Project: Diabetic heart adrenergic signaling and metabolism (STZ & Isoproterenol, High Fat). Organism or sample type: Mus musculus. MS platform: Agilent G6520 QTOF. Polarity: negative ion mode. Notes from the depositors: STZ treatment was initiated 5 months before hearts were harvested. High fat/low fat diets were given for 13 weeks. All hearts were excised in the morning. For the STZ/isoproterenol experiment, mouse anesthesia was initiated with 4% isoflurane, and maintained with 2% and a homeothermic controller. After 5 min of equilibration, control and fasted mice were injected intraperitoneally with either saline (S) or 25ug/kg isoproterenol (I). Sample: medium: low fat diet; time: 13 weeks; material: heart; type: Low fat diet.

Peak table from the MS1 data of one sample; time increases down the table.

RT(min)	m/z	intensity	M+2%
9.42	767.101	9.0e2	-
9.42	792.520	8.6e2	-
9.42	655.015	8.5e2	-
9.43	561.083	2.4e3	-
9.43	540.029	2.0e3	-
9.43	395.033	2.0e3	-
9.43	228.054	1.5e3	-
9.43	765.108	1.2e3	-
9.43	417.014	1.1e3	-
9.43	465.915	1.1e3	-
9.43	657.007	9.8e2	-
9.43	504.119	9.7e2	-
9.43	709.142	9.2e2	-
9.43	835.083	8.8e2	-
9.43	804.005	8.6e2	-
9.43	284.998	8.5e2	-
9.43	274.007	8.3e2	-
9.43	689.037	8.0e2	-
9.43	303.217	8.0e2	-
9.45	262.965	1.6e3	-
9.45	488.964	1.6e3	-
9.45	263.012	1.4e3	-
9.45	930.524	1.2e3	-
9.45	563.076	1.2e3	-
9.45	915.519	1.0e3	-
9.45	394.047	9.4e2	-
9.45	172.051	8.0e2	-
9.45	508.952	8.0e2	-
9.47	415.017	3.1e3	-
9.47	599.057	1.8e3	-
9.47	583.063	1.2e3	-
9.47	562.010	9.9e2	-
9.47	571.259	9.5e2	-
9.48	429.011	3.9e3	-
9.48	330.950	3.3e3	-
9.48	204.012	2.5e3	-
9.48	397.051	2.4e3	-
9.48	150.009	1.5e3	-
9.48	729.129	9.4e2	-
9.50	463.025	1.7e3	-
